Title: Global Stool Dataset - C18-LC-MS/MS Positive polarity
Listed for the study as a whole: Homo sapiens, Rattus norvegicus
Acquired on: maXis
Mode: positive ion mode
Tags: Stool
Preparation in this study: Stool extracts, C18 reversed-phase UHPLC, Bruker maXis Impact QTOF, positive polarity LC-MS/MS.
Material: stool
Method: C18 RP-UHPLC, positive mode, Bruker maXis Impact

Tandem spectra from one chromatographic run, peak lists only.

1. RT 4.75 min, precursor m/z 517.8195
m/z | Abund
:--- | :---
131.0717 | 25.4
133.0851 | 100.0
145.0872 | 24.8
177.1112 | 61.4
180.1019 | 42.3
196.1069 | 33.6
349.1826 | 41.5
391.1973 | 28.6
393.2101 | 46.2
405.2039 | 26.7
437.2329 | 47.5
449.2338 | 43.7
481.2625 | 49.7
493.2657 | 52.5

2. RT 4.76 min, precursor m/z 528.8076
m/z | Abund
:--- | :---
101.0592 | 38.5
120.0819 | 41.4
133.0855 | 100.0
177.1098 | 36.3
180.1019 | 95.8
305.1555 | 61.5
349.1821 | 72.2
393.2130 | 74.9
403.2020 | 36.7
405.2088 | 45.8
437.2385 | 86.6
481.2616 | 88.4
493.2640 | 35.3
506.2683 | 64.7

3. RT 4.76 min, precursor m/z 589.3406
m/z | Abund
:--- | :---
111.0452 | 20.0
133.0859 | 100.0
137.0591 | 12.8
145.0856 | 23.7
155.0717 | 11.3
177.1111 | 40.2
180.1023 | 22.8
195.1202 | 11.1
199.0935 | 13.5
239.1463 | 13.9
586.2868 | 12.1
586.8069 | 11.6
587.3060 | 16.9
587.8109 | 14.3

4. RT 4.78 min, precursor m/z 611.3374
m/z | Abund
:--- | :---
133.0863 | 18.7
180.1010 | 14.3
343.1654 | 27.7
344.1724 | 42.2
345.1801 | 61.7
346.1831 | 11.9
470.2657 | 54.1
471.2696 | 16.1
486.2583 | 39.8
608.3139 | 23.7
608.8179 | 30.4
609.3247 | 68.6
609.8217 | 21.9
611.3323 | 100.0

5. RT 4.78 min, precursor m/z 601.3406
m/z | Abund
:--- | :---
106.0292 | 42.4
124.0388 | 51.3
133.0865 | 100.0
177.1129 | 51.3
180.1010 | 47.4
261.1294 | 49.1
305.1548 | 56.5
349.1838 | 47.0
393.2092 | 66.2
437.2343 | 70.5
478.1259 | 81.6
479.1276 | 41.1
481.2638 | 40.4
599.3394 | 25.0

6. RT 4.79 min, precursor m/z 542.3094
m/z | Abund
:--- | :---
133.0850 | 100.0
145.0853 | 17.3
177.1118 | 40.4
180.1013 | 19.3
261.1297 | 16.3
305.1562 | 22.6
349.1835 | 23.8
393.2072 | 38.3
437.2353 | 49.0
449.2353 | 16.3
481.2625 | 51.1
493.2614 | 37.4
525.2896 | 38.9
537.2888 | 20.6

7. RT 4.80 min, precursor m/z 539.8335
m/z | Abund
:--- | :---
133.0861 | 100.0
145.0861 | 18.2
177.1115 | 60.0
180.1016 | 22.0
261.1289 | 25.0
349.1808 | 30.6
393.2072 | 34.5
405.2103 | 21.3
437.2378 | 36.2
449.2325 | 24.8
481.2641 | 42.6
493.2568 | 21.7
525.2899 | 51.5
537.2885 | 33.3

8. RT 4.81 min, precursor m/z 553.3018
m/z | Abund
:--- | :---
133.0851 | 7.6
177.1113 | 3.2
180.1008 | 4.9
305.1609 | 3.9
349.1825 | 3.5
393.2095 | 6.0
405.2109 | 5.6
437.2342 | 6.5
481.2612 | 7.5
525.2886 | 5.5
550.2921 | 20.8
550.7927 | 14.4
551.2955 | 6.7
553.3014 | 100.0

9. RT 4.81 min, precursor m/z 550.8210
m/z | Abund
:--- | :---
133.0857 | 100.0
177.1110 | 54.9
180.1008 | 67.2
181.1000 | 29.7
305.1593 | 31.2
349.1870 | 39.0
393.2080 | 48.8
437.2329 | 56.7
449.2358 | 37.9
481.2606 | 68.9
525.2858 | 57.7
528.2829 | 50.4
528.7756 | 32.1
537.2827 | 37.0

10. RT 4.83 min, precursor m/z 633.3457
m/z | Abund
:--- | :---
133.0846 | 19.8
177.1122 | 7.8
180.1027 | 9.1
305.1573 | 7.8
343.1644 | 37.6
344.1697 | 15.3
349.1812 | 8.7
393.2079 | 7.5
437.2362 | 10.1
630.3277 | 32.6
630.8315 | 32.8
631.3377 | 55.0
631.8365 | 24.5
633.3375 | 100.0

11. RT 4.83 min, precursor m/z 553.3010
m/z | Abund
:--- | :---
120.0822 | 6.1
133.0856 | 11.0
177.1105 | 9.9
180.1022 | 16.5
227.1745 | 4.6
261.1284 | 5.4
262.1069 | 4.6
393.2062 | 4.6
437.2361 | 4.7
481.2588 | 10.8
537.2933 | 5.6
550.2936 | 16.6
550.7923 | 20.8
553.2994 | 100.0

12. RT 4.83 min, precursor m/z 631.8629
m/z | Abund
:--- | :---
133.0856 | 44.6
177.1102 | 20.4
180.1015 | 19.5
195.1189 | 9.8
217.1048 | 11.5
261.1313 | 14.1
305.1562 | 10.3
343.1642 | 55.8
344.1711 | 10.3
349.1839 | 19.9
393.2078 | 26.4
437.2341 | 15.4
609.3102 | 10.1
630.3300 | 100.0

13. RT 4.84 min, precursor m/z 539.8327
m/z | Abund
:--- | :---
133.0849 | 93.0
177.1130 | 79.9
180.1020 | 100.0
229.1544 | 50.4
305.1618 | 34.3
343.1724 | 42.2
349.1848 | 49.2
393.2082 | 91.7
405.2169 | 41.2
437.2321 | 78.3
449.2402 | 35.1
481.2609 | 62.1
525.2913 | 43.8
537.2982 | 63.2

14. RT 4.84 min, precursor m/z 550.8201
m/z | Abund
:--- | :---
101.0590 | 9.7
120.0809 | 17.7
133.0851 | 100.0
145.0859 | 23.3
168.1008 | 9.4
177.1116 | 56.8
180.1019 | 21.6
239.1412 | 10.0
246.0957 | 14.1
393.2055 | 12.9
437.2292 | 12.9
482.2685 | 9.7
525.2917 | 14.5
537.2834 | 9.4

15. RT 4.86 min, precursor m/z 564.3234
m/z | Abund
:--- | :---
133.0858 | 100.0
144.0775 | 21.4
177.1112 | 60.5
180.1005 | 42.5
221.1359 | 21.7
262.0869 | 50.6
349.1841 | 29.2
393.2080 | 54.0
437.2361 | 50.4
449.2364 | 24.8
481.2595 | 82.1
493.2608 | 29.8
525.2872 | 50.2
537.2871 | 42.1

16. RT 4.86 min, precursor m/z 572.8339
m/z | Abund
:--- | :---
133.0846 | 100.0
177.1120 | 49.0
180.1024 | 45.7
305.1541 | 31.2
349.1811 | 31.1
393.2072 | 50.4
437.2344 | 60.8
449.2334 | 46.5
481.2597 | 86.4
482.2630 | 34.4
525.2885 | 67.6
537.2880 | 45.8
550.2893 | 28.7
569.3121 | 38.8

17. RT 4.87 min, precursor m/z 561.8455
m/z | Abund
:--- | :---
133.0858 | 100.0
177.1114 | 48.4
180.1007 | 26.8
271.1465 | 32.9
272.1499 | 22.6
349.1827 | 21.5
393.2086 | 42.2
437.2344 | 29.9
449.2340 | 20.5
481.2622 | 41.4
493.2610 | 18.3
525.2877 | 32.3
537.2892 | 31.1
560.3222 | 22.4

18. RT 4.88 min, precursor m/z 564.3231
m/z | Abund
:--- | :---
133.0853 | 100.0
177.1123 | 51.8
180.1007 | 77.9
262.0838 | 83.4
271.1433 | 60.2
272.1490 | 56.3
305.1581 | 49.1
349.1844 | 30.9
393.2097 | 44.6
405.2050 | 29.6
437.2351 | 55.1
449.2360 | 41.0
481.2614 | 69.1
525.2868 | 41.7

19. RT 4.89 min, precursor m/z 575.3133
m/z | Abund
:--- | :---
133.0847 | 6.3
144.0735 | 5.1
177.1115 | 4.6
180.1017 | 18.2
393.2027 | 5.2
437.2398 | 6.0
481.2581 | 6.1
493.2699 | 4.5
537.2857 | 4.5
569.3087 | 6.0
572.3040 | 14.0
572.8096 | 22.7
573.3090 | 7.7
575.3121 | 100.0

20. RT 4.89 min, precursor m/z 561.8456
m/z | Abund
:--- | :---
133.0862 | 87.9
177.1123 | 30.8
180.1010 | 93.2
271.1438 | 100.0
272.1491 | 25.4
305.1707 | 20.2
349.1824 | 25.7
393.2073 | 29.8
437.2345 | 41.7
449.2325 | 17.7
481.2587 | 29.2
525.2873 | 28.7
537.2876 | 23.0
560.3107 | 19.8

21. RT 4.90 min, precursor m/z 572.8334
m/z | Abund
:--- | :---
133.0876 | 100.0
134.0914 | 36.9
177.1118 | 66.5
180.1011 | 89.7
229.1538 | 39.9
283.1748 | 45.8
295.1739 | 93.3
349.1822 | 53.8
361.1798 | 49.8
393.2120 | 37.3
474.3532 | 42.6
481.2621 | 39.5
525.2836 | 60.5
571.2751 | 60.9

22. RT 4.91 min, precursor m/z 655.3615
m/z | Abund
:--- | :---
111.0450 | 23.9
131.0704 | 17.1
133.0852 | 100.0
137.0599 | 17.1
155.0681 | 17.5
177.1115 | 75.2
180.1013 | 35.7
221.1379 | 15.6
393.2076 | 16.6
437.2337 | 19.7
652.3447 | 71.0
652.8424 | 59.6
653.3452 | 66.6
653.8454 | 46.9

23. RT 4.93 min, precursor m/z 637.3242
m/z | Abund
:--- | :---
343.1656 | 34.4
344.1738 | 100.0
345.1764 | 18.2
469.2562 | 15.0
470.2610 | 5.2
512.2380 | 9.8
637.3240 | 25.5

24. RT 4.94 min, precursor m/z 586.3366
m/z | Abund
:--- | :---
133.0852 | 100.0
145.0844 | 38.9
177.1075 | 53.1
180.1022 | 88.9
302.1176 | 37.1
305.1566 | 35.8
349.1868 | 43.3
355.1096 | 36.1
393.2049 | 58.7
437.2366 | 37.3
481.2614 | 66.2
525.2872 | 42.1
569.3154 | 36.5
581.3081 | 48.4

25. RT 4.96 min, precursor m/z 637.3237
m/z | Abund
:--- | :---
343.1652 | 33.1
344.1729 | 100.0
345.1759 | 20.4
469.2567 | 14.8
470.2588 | 7.2
512.2383 | 12.0
637.3233 | 28.0

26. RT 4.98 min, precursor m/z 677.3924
m/z | Abund
:--- | :---
101.0603 | 9.9
111.0439 | 14.1
133.0866 | 100.0
155.0703 | 10.6
177.1113 | 52.2
180.1004 | 14.6
199.0969 | 10.0
217.1067 | 11.3
221.1406 | 9.2
236.1284 | 15.0
287.1484 | 10.8
674.3574 | 19.3
674.8594 | 14.5
675.3547 | 19.5

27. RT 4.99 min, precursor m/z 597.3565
m/z | Abund
:--- | :---
126.0920 | 18.3
133.0851 | 100.0
134.0883 | 15.3
155.0971 | 20.8
168.1022 | 15.2
177.1113 | 52.2
180.1013 | 39.7
181.1032 | 20.6
209.0879 | 21.4
231.1165 | 15.5
235.1013 | 18.6
236.1272 | 15.5
313.1052 | 19.1
595.2898 | 16.0

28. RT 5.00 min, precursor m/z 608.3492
m/z | Abund
:--- | :---
120.0821 | 32.2
133.0837 | 28.9
166.0874 | 28.1
177.1100 | 27.9
180.1009 | 72.9
343.1654 | 32.0
344.1752 | 27.9
345.1781 | 48.4
466.2340 | 38.9
467.2392 | 51.8
470.2670 | 54.0
486.2567 | 100.0
525.2946 | 33.3
569.3154 | 27.9

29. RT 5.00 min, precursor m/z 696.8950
m/z | Abund
:--- | :---
133.0858 | 100.0
137.0598 | 23.3
177.1105 | 64.9
180.1012 | 60.1
236.1289 | 40.1
261.1305 | 28.1
305.1597 | 40.7
349.1818 | 26.6
393.2084 | 37.6
481.2632 | 41.2
525.2826 | 27.9
569.3080 | 24.2
694.3314 | 52.5
695.3309 | 36.3

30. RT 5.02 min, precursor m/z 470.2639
m/z | Abund
:--- | :---
110.0707 | 12.0
126.0910 | 5.9
152.0684 | 5.2
156.0764 | 16.3
166.0861 | 16.7
180.1013 | 20.1
272.1502 | 5.2
285.1586 | 8.4
344.1701 | 26.7
345.1798 | 100.0
346.1836 | 26.5
347.1855 | 5.6
468.3047 | 6.2
470.2647 | 45.9

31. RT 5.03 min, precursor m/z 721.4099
m/z | Abund
:--- | :---
133.0857 | 93.4
177.1114 | 40.2
180.1023 | 32.0
261.1342 | 32.1
287.1475 | 31.6
349.1830 | 31.9
375.1934 | 31.6
437.2345 | 33.4
481.2612 | 49.7
569.3139 | 32.8
718.3809 | 100.0
718.8855 | 70.2
719.3848 | 98.7
719.8902 | 76.2

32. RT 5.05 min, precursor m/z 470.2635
m/z | Abund
:--- | :---
110.0704 | 15.4
126.0918 | 7.7
156.0764 | 16.0
166.0861 | 14.8
178.0849 | 6.7
180.1016 | 17.4
213.1354 | 6.3
272.1524 | 6.5
285.1584 | 9.5
344.1711 | 37.4
345.1791 | 100.0
346.1837 | 26.2
468.3063 | 8.9
470.2635 | 37.4

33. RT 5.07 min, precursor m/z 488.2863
m/z | Abund
:--- | :---
110.0698 | 8.4
168.1021 | 4.2
178.0969 | 31.4
179.1009 | 4.3
180.1004 | 6.9
184.1086 | 6.9
196.1077 | 100.0
197.1105 | 10.8
488.2851 | 19.2

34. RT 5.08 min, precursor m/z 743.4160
m/z | Abund
:--- | :---
133.0854 | 94.8
177.1106 | 77.3
180.1016 | 38.7
305.1568 | 34.7
349.1773 | 60.4
393.2080 | 30.0
437.2382 | 25.7
481.2599 | 32.0
525.2949 | 28.1
569.3148 | 34.7
740.3917 | 97.4
740.9049 | 66.9
741.3958 | 100.0
741.9115 | 67.1

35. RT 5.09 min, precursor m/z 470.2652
m/z | Abund
:--- | :---
126.0912 | 5.5
166.0862 | 10.6
180.1011 | 6.1
285.1588 | 4.4
344.1721 | 6.7
345.1813 | 100.0
346.1829 | 19.7
470.2653 | 43.6

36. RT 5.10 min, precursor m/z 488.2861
m/z | Abund
:--- | :---
168.1001 | 5.9
178.0963 | 28.4
179.0984 | 4.6
180.1009 | 9.3
184.1056 | 8.2
196.1079 | 100.0
197.1108 | 15.0
345.1435 | 8.6
474.3556 | 5.0
488.2863 | 18.3

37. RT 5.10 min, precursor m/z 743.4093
m/z | Abund
:--- | :---
133.0841 | 34.2
177.1117 | 18.5
180.1013 | 12.8
229.1573 | 8.4
239.1178 | 9.5
257.1253 | 8.5
261.1315 | 10.2
352.1908 | 9.2
370.2049 | 13.4
437.2342 | 11.3
740.3967 | 26.1
740.9006 | 14.3
741.3970 | 20.2
743.4036 | 100.0

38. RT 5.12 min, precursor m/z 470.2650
m/z | Abund
:--- | :---
126.0915 | 4.7
166.0862 | 10.4
180.1019 | 10.0
285.1577 | 6.3
344.1731 | 6.8
345.1812 | 100.0
346.1834 | 21.0
347.1850 | 4.5
470.2643 | 49.8

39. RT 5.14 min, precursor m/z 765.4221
m/z | Abund
:--- | :---
120.0830 | 7.8
133.0873 | 24.3
168.1020 | 9.7
177.1112 | 13.3
180.1023 | 8.9
349.1790 | 8.4
393.2104 | 10.5
481.2551 | 10.7
762.4092 | 22.8
762.9136 | 10.2
763.3318 | 8.0
763.4195 | 15.7
763.9149 | 11.6
765.4164 | 100.0

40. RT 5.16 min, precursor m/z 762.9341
m/z | Abund
:--- | :---
111.0440 | 24.4
133.0863 | 100.0
134.0907 | 22.9
155.0739 | 22.6
166.0858 | 19.8
177.1123 | 43.7
180.1038 | 40.1
261.1261 | 18.9
349.1806 | 36.1
393.2066 | 23.2
419.2130 | 28.7
481.2619 | 31.7
569.3198 | 24.3
761.3313 | 24.4

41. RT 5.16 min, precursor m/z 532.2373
m/z | Abund
:--- | :---
126.0927 | 17.3
136.0740 | 16.2
168.1031 | 29.3
180.0996 | 100.0
181.1072 | 28.0
192.0996 | 18.8
194.0779 | 22.7
222.0563 | 18.9
248.0734 | 45.6
274.0871 | 18.8
322.1325 | 18.2
375.1559 | 16.9
420.2140 | 16.0
514.2230 | 19.6

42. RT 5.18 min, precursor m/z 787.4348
m/z | Abund
:--- | :---
133.0862 | 9.3
177.1137 | 15.8
180.1009 | 27.0
316.1605 | 8.8
343.1703 | 10.1
418.2114 | 11.6
437.2400 | 10.1
481.2615 | 11.4
519.1924 | 9.0
525.2828 | 14.9
784.4224 | 29.3
784.9258 | 20.7
785.4287 | 32.5
787.4280 | 100.0

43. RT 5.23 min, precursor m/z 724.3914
m/z | Abund
:--- | :---
180.1011 | 5.5
303.1685 | 3.6
305.1864 | 3.2
309.1458 | 3.4
345.1792 | 4.0
470.2712 | 3.2
472.2032 | 3.7
474.2223 | 31.4
475.2253 | 12.7
599.3070 | 67.7
600.3087 | 22.6
601.3088 | 4.3
722.3707 | 6.6
724.3918 | 100.0

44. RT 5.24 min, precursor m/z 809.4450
m/z | Abund
:--- | :---
133.0846 | 34.2
180.1023 | 33.6
287.1372 | 18.8
295.1413 | 25.1
344.1558 | 19.1
420.2271 | 68.4
421.2297 | 16.9
468.2556 | 19.5
525.2855 | 16.9
551.3024 | 15.6
806.4390 | 18.4
806.9390 | 23.4
807.4026 | 16.4
809.4451 | 100.0

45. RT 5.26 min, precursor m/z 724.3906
m/z | Abund
:--- | :---
108.0797 | 3.7
180.1013 | 11.2
181.1070 | 3.9
295.1421 | 6.6
307.1269 | 6.2
420.2255 | 3.8
473.2146 | 5.8
474.2222 | 29.2
475.2236 | 10.9
599.3064 | 76.7
600.3077 | 30.2
601.3134 | 7.1
722.3701 | 4.4
724.3909 | 100.0

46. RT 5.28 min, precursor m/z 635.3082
m/z | Abund
:--- | :---
168.1035 | 4.2
180.1006 | 8.9
295.1445 | 4.5
303.1696 | 4.8
343.1280 | 32.8
344.1327 | 6.2
344.1736 | 8.9
345.1464 | 4.9
510.2227 | 100.0
511.2222 | 28.8
512.2306 | 7.1
635.3067 | 42.1

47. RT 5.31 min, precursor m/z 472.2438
m/z | Abund
:--- | :---
168.0643 | 10.5
180.1019 | 100.0
181.1039 | 13.2
303.1704 | 15.6
347.1593 | 21.4
348.1642 | 4.0

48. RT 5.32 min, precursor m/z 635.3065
m/z | Abund
:--- | :---
136.0762 | 14.0
180.1015 | 31.1
181.1071 | 12.6
295.1406 | 10.3
303.1721 | 11.4
311.1409 | 11.1
343.1282 | 34.8
344.1320 | 9.7
344.1691 | 21.3
449.2452 | 11.2
510.2232 | 100.0
511.2244 | 34.5
512.2311 | 18.7
635.3059 | 53.5

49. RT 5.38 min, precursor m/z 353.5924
m/z | Abund
:--- | :---
106.0287 | 38.3
107.0311 | 4.0
124.0394 | 100.0
125.0426 | 12.2

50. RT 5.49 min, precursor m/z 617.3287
m/z | Abund
:--- | :---
148.0714 | 29.7
180.1008 | 100.0
183.0912 | 28.0
190.0826 | 46.6
202.0827 | 51.5
281.1229 | 29.7
315.1654 | 50.0
367.1589 | 59.3
381.1683 | 27.8
474.2596 | 35.6
492.2431 | 81.2
539.9972 | 38.6
599.3415 | 30.8
617.3327 | 75.4

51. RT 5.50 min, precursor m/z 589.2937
m/z | Abund
:--- | :---
168.1036 | 17.9
180.1005 | 33.7
208.0942 | 13.4
299.1372 | 33.8
300.1799 | 17.2
343.1660 | 62.6
344.1725 | 50.4
345.1795 | 21.7
425.2585 | 11.1
466.2313 | 100.0
467.2350 | 22.7
468.2404 | 22.0
469.2520 | 15.2
470.2618 | 26.4

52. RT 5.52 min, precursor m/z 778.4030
m/z | Abund
:--- | :---
108.0822 | 6.2
120.0770 | 6.6
168.1026 | 7.9
180.1008 | 100.0
181.1041 | 12.1
213.1373 | 6.0
295.1421 | 8.3
305.1856 | 8.6
336.1491 | 6.0
343.1674 | 7.3
474.2204 | 30.2
475.2276 | 14.0
487.2408 | 6.7
775.3317 | 6.4

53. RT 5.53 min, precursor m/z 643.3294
m/z | Abund
:--- | :---
168.1020 | 21.0
180.1008 | 100.0
187.0553 | 17.9
206.0802 | 21.7
275.1720 | 18.6
290.1544 | 27.9
303.1679 | 19.9
328.1588 | 20.3
343.1629 | 31.7
351.2121 | 24.6
359.1539 | 19.4
377.1736 | 24.6
502.2513 | 40.9
591.3230 | 20.6

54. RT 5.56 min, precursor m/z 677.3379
m/z | Abund
:--- | :---
166.0843 | 37.1
168.1008 | 40.3
180.1036 | 68.3
181.1021 | 33.8
263.1389 | 42.9
273.1611 | 44.8
295.1437 | 40.7
324.1026 | 59.9
391.1551 | 35.6
482.2254 | 37.1
500.2367 | 76.5
501.2415 | 40.7
518.2455 | 100.0
519.2493 | 37.1

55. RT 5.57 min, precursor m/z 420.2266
m/z | Abund
:--- | :---
120.0795 | 6.1
126.0903 | 14.9
138.0914 | 7.5
180.1012 | 22.5
181.1032 | 7.4
182.1171 | 7.2
235.1225 | 12.6
276.1227 | 6.5
292.1160 | 8.3
293.1226 | 17.7
294.1348 | 28.3
295.1431 | 100.0
296.1483 | 36.3
420.2263 | 6.5

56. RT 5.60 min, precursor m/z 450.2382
m/z | Abund
:--- | :---
310.1293 | 5.2
325.1546 | 100.0
326.1578 | 21.1
430.3311 | 10.4
431.3331 | 4.7
450.2382 | 8.3

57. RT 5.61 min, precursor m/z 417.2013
m/z | Abund
:--- | :---
126.0913 | 9.6
162.0898 | 10.9
176.1057 | 7.5
180.1004 | 14.8
204.1011 | 11.5
218.0818 | 10.5
220.0971 | 11.6
232.0952 | 38.2
274.1071 | 10.8
292.1171 | 100.0
293.1232 | 17.2
294.1362 | 21.3
295.1425 | 48.3
417.1992 | 10.9

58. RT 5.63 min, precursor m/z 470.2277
m/z | Abund
:--- | :---
168.1009 | 7.9
180.1010 | 14.6
345.1432 | 100.0
346.1458 | 23.7
347.1541 | 4.3

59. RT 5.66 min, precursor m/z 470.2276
m/z | Abund
:--- | :---
120.0828 | 4.3
145.0993 | 4.2
151.0394 | 8.5
166.0899 | 7.0
175.1512 | 4.8
180.1014 | 20.2
201.1586 | 4.5
285.1193 | 5.5
293.1397 | 4.6
327.1356 | 4.9
345.1440 | 100.0
346.1469 | 21.5
347.1537 | 5.2
351.0894 | 4.3

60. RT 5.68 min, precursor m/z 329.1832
m/z | Abund
:--- | :---
122.0955 | 9.4
131.0468 | 6.8
135.1146 | 7.5
148.0715 | 12.7
166.0872 | 7.4
180.1032 | 6.6
182.1147 | 8.5
183.1178 | 10.8
204.0999 | 8.6
220.0600 | 6.4
224.0638 | 7.1
257.0888 | 9.0
269.1427 | 6.5
329.1825 | 100.0

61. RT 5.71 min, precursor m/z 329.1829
m/z | Abund
:--- | :---
107.0821 | 8.9
130.0644 | 8.3
148.0725 | 12.1
161.0991 | 10.0
180.1029 | 8.4
182.1160 | 11.0
191.0287 | 9.5
201.0432 | 10.2
204.0949 | 7.9
205.0966 | 8.0
220.0570 | 7.9
239.0805 | 7.8
313.0780 | 8.0
329.1814 | 100.0

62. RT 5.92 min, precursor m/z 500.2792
m/z | Abund
:--- | :---
126.0884 | 4.9
128.0719 | 4.5
168.1023 | 8.1
180.1021 | 12.7
345.1438 | 8.1
363.1526 | 8.2
380.3303 | 85.3
381.3354 | 23.3
382.3361 | 5.1
424.2841 | 4.8
441.3062 | 9.4
483.3216 | 4.5
485.3354 | 7.2
500.2787 | 100.0

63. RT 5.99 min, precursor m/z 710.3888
m/z | Abund
:--- | :---
180.1005 | 25.8
293.1259 | 12.0
386.1923 | 5.7
398.1861 | 5.1
459.2081 | 8.8
460.2223 | 12.9
511.2700 | 8.3
584.2984 | 10.8
585.3055 | 46.4
586.3101 | 12.2
587.3079 | 8.8
707.3799 | 11.7
708.3759 | 48.4
710.3892 | 100.0

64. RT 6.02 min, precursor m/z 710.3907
m/z | Abund
:--- | :---
180.1034 | 5.2
293.1273 | 12.1
294.1333 | 5.1
459.2150 | 7.7
460.2211 | 10.2
511.2691 | 4.1
583.2866 | 4.1
583.3517 | 4.3
584.3031 | 4.1
585.3068 | 44.1
586.3073 | 17.5
707.3824 | 9.3
708.3759 | 23.3
710.3900 | 100.0

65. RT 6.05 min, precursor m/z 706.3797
m/z | Abund
:--- | :---
180.0996 | 19.5
289.1190 | 9.2
293.1275 | 17.1
379.1635 | 12.8
458.2097 | 12.3
459.2123 | 13.2
460.2198 | 17.9
511.2685 | 12.1
525.2815 | 8.9
579.2781 | 10.8
581.2992 | 19.0
582.2883 | 12.0
585.3046 | 51.9
706.3789 | 100.0

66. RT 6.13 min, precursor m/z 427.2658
m/z | Abund
:--- | :---
137.0629 | 7.9
147.1141 | 8.7
166.0867 | 10.1
168.1005 | 18.5
169.1015 | 7.2
175.1078 | 8.2
180.1009 | 30.8
258.1096 | 8.3
262.1421 | 7.0
269.0954 | 7.7
308.0607 | 9.9
345.1758 | 12.3
356.1057 | 7.0
427.2668 | 100.0

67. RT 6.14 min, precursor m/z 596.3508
m/z | Abund
:--- | :---
166.0860 | 18.3
180.1007 | 27.4
301.1444 | 10.9
303.1659 | 11.4
344.1705 | 15.0
345.1787 | 71.3
346.1838 | 21.6
420.2118 | 9.9
467.2312 | 12.4
468.2405 | 25.0
469.2431 | 17.8
470.2640 | 100.0
471.2708 | 26.2
596.3524 | 23.5

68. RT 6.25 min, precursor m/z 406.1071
m/z | Abund
:--- | :---
106.0296 | 75.5
107.0314 | 5.4
124.0407 | 100.0
125.0426 | 10.3
229.0601 | 9.4

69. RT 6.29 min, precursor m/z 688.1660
m/z | Abund
:--- | :---
106.0293 | 29.2
126.0938 | 31.8
168.1011 | 68.0
180.1005 | 100.0
181.1060 | 42.3
194.1163 | 96.9
293.1819 | 27.2
295.1425 | 37.7
303.1712 | 28.3
317.1851 | 44.2
382.2215 | 24.2
399.2336 | 42.9
464.2169 | 28.5
500.2345 | 29.4

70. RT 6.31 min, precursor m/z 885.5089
m/z | Abund
:--- | :---
180.1008 | 10.4
343.1655 | 27.5
456.2457 | 5.5
466.2281 | 8.2
468.2463 | 15.9
469.2505 | 7.6
591.3107 | 6.8
593.3292 | 13.1
595.3417 | 6.9
596.3493 | 5.5
760.4225 | 20.3
761.4295 | 9.9
883.4937 | 13.1
885.5099 | 100.0

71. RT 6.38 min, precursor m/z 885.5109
m/z | Abund
:--- | :---
180.1008 | 10.6
303.1669 | 7.1
343.1637 | 15.3
466.2323 | 6.2
468.2467 | 28.3
591.3130 | 6.9
593.3299 | 19.3
594.3347 | 10.1
595.3428 | 7.7
759.4107 | 7.9
760.4217 | 16.3
761.4267 | 16.9
883.4957 | 14.7
885.5090 | 100.0

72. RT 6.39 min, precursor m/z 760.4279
m/z | Abund
:--- | :---
180.1028 | 14.1
303.1749 | 6.5
341.1330 | 7.6
343.1649 | 100.0
344.1655 | 32.2
345.1660 | 7.2
347.1752 | 6.3
456.2543 | 5.7
460.2495 | 5.5
468.2480 | 35.5
469.2578 | 10.8
470.2650 | 6.2
595.3528 | 5.9
760.4266 | 32.9

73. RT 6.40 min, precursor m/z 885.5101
m/z | Abund
:--- | :---
180.1018 | 18.0
343.1622 | 18.3
344.1661 | 8.7
418.2108 | 8.4
456.2429 | 9.0
466.2343 | 11.4
468.2455 | 43.2
469.2449 | 15.8
593.3275 | 34.4
594.3350 | 8.3
760.4240 | 22.3
761.4302 | 12.3
883.4954 | 13.7
885.5105 | 100.0

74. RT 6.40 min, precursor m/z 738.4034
m/z | Abund
:--- | :---
126.0883 | 4.5
180.1013 | 100.0
181.1042 | 13.8
275.1733 | 4.9
293.1870 | 8.8
305.1851 | 14.5
323.1357 | 8.6
343.1744 | 4.9
434.2265 | 28.4
435.2311 | 7.6
448.2206 | 4.8
470.2663 | 5.1
595.3496 | 10.5
736.3911 | 5.2

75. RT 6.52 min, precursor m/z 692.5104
m/z | Abund
:--- | :---
137.0601 | 19.7
175.0745 | 11.1
180.1035 | 12.5
191.0705 | 12.8
327.1228 | 14.5
339.2676 | 11.1
353.1356 | 24.1
357.2777 | 58.1
358.2799 | 15.6
374.3051 | 100.0
375.3055 | 23.5
392.3148 | 75.6
393.3190 | 16.8
410.3257 | 17.4

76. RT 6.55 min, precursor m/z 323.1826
m/z | Abund
:--- | :---
123.0730 | 8.4
124.0748 | 10.4
136.1196 | 10.4
139.0620 | 9.6
157.0783 | 8.5
169.1061 | 8.7
180.1014 | 27.3
207.1072 | 11.1
212.0798 | 8.5
231.1406 | 8.6
233.1637 | 8.6
234.1552 | 9.7
265.1085 | 8.5
323.1826 | 100.0

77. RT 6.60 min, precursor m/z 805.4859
m/z | Abund
:--- | :---
148.1110 | 21.9
165.1382 | 7.6
180.1019 | 100.0
181.1047 | 10.2
209.1278 | 34.0
293.1852 | 10.2
305.1853 | 55.8
306.1883 | 15.4
388.2219 | 35.7
389.2300 | 8.9
501.3073 | 16.1
502.3117 | 6.8
513.3067 | 85.8
514.3121 | 36.2

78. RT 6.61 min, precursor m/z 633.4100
m/z | Abund
:--- | :---
180.1008 | 20.0
182.1184 | 13.8
200.1279 | 13.7
226.0690 | 14.3
228.1256 | 14.0
246.1333 | 16.7
327.1294 | 14.9
345.1347 | 15.9
388.2834 | 100.0
389.2892 | 18.6
390.2876 | 12.6
543.3770 | 29.4
544.3832 | 15.9
633.4046 | 14.8

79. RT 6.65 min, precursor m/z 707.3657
m/z | Abund
:--- | :---
290.1022 | 17.0
379.1610 | 4.8
397.1776 | 8.5
439.1869 | 11.8
457.1958 | 18.0
458.1984 | 5.8
470.2639 | 5.7
522.2613 | 6.3
564.2700 | 10.0
582.2801 | 41.2
583.2826 | 12.4
595.3489 | 13.3
689.3499 | 5.9
707.3658 | 100.0

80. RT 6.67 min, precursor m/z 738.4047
m/z | Abund
:--- | :---
168.1012 | 5.4
180.1017 | 100.0
181.1036 | 14.2
293.1932 | 6.9
305.1861 | 12.5
309.1435 | 5.7
434.2266 | 36.8
435.2314 | 8.6
595.3465 | 6.8
596.3372 | 4.7

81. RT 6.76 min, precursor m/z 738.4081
m/z | Abund
:--- | :---
126.0890 | 5.4
168.1027 | 5.2
180.1015 | 100.0
181.1040 | 20.5
206.0807 | 4.2
293.1863 | 6.3
305.1853 | 16.7
309.1412 | 6.1
321.1436 | 10.1
432.2549 | 4.1
434.2285 | 27.9
435.2329 | 8.4
446.2213 | 4.7

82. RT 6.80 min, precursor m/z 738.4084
m/z | Abund
:--- | :---
180.1010 | 100.0
181.1049 | 8.7
192.1000 | 6.2
305.1851 | 9.6
321.1431 | 12.1
434.2268 | 31.8
435.2263 | 5.9
470.2558 | 4.7
595.3507 | 5.0
735.4112 | 4.0

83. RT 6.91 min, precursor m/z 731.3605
m/z | Abund
:--- | :---
168.1027 | 37.5
180.1012 | 70.4
271.1591 | 27.1
295.1431 | 30.5
305.1850 | 28.1
317.1114 | 88.9
327.1641 | 34.8
367.1541 | 26.7
430.2692 | 27.8
439.1896 | 60.2
440.1851 | 27.4
445.2909 | 31.7
617.3303 | 100.0
618.3267 | 78.3

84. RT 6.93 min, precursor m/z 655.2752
m/z | Abund
:--- | :---
168.1018 | 2.4
180.1012 | 6.1
181.1050 | 3.1
236.1295 | 4.0
238.1039 | 3.6
245.0827 | 2.1
266.0607 | 2.2
267.0635 | 2.1
329.1527 | 2.1
439.1928 | 2.3
596.2495 | 5.3
597.2672 | 2.6
652.4070 | 2.2
655.2737 | 100.0

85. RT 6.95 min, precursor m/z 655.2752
m/z | Abund
:--- | :---
109.0993 | 3.7
166.0845 | 3.6
180.0993 | 8.1
187.1478 | 3.7
215.0803 | 3.7
236.1306 | 3.6
238.1048 | 4.5
239.1104 | 4.0
299.1350 | 3.9
301.1534 | 4.9
593.3167 | 3.6
596.2594 | 6.2
653.3063 | 6.1
655.2741 | 100.0

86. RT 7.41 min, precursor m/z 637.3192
m/z | Abund
:--- | :---
180.1019 | 39.1
224.0619 | 12.9
331.1394 | 24.2
343.1377 | 24.6
345.1440 | 100.0
346.1468 | 15.5
349.1437 | 34.8
355.1612 | 12.5
367.1519 | 22.5
456.2148 | 21.6
510.2231 | 18.2
563.3742 | 20.8
635.3215 | 33.7
635.3996 | 80.2

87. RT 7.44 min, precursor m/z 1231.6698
m/z | Abund
:--- | :---
331.1313 | 7.4
349.1422 | 11.2
367.1548 | 10.5
456.2163 | 15.7
457.2191 | 4.8
510.2271 | 41.6
511.2292 | 13.4
633.2953 | 6.7
635.3120 | 100.0
636.3143 | 30.1
637.3165 | 10.8
939.4777 | 4.6
1229.6627 | 5.7
1231.6685 | 45.6

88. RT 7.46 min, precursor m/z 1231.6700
m/z | Abund
:--- | :---
331.1335 | 5.8
349.1411 | 12.7
367.1529 | 11.3
456.2174 | 19.0
457.2176 | 7.3
510.2278 | 47.6
511.2275 | 19.6
633.2925 | 6.1
635.3120 | 100.0
636.3140 | 43.9
637.3157 | 7.8
1229.6511 | 5.5
1231.6716 | 45.7

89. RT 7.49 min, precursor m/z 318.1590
m/z | Abund
:--- | :---
105.0694 | 21.3
115.0478 | 13.0
137.0600 | 100.0
138.0885 | 18.1
140.1211 | 16.4
162.0966 | 16.2
180.1009 | 57.2
201.8347 | 12.7
206.0446 | 36.7
206.0815 | 17.4
207.0503 | 21.2
218.0907 | 13.5
224.0586 | 19.1
240.0551 | 16.6

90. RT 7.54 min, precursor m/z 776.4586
m/z | Abund
:--- | :---
136.1125 | 6.3
180.1019 | 100.0
181.1043 | 23.2
197.1295 | 6.4
239.1844 | 6.2
305.1841 | 13.5
355.2640 | 13.7
359.1955 | 33.8
371.2591 | 7.4
389.2677 | 24.9
443.2859 | 7.6
484.2792 | 95.8
485.2838 | 31.5
495.3044 | 6.4

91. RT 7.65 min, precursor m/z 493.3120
m/z | Abund
:--- | :---
130.0659 | 19.8
133.1005 | 19.4
135.1135 | 35.1
143.0848 | 22.9
159.1184 | 23.3
161.0958 | 28.8
165.0916 | 32.3
175.1507 | 22.2
180.1019 | 26.9
187.1108 | 31.8
201.1301 | 18.6
465.2514 | 20.1
491.2967 | 38.9
493.3112 | 100.0
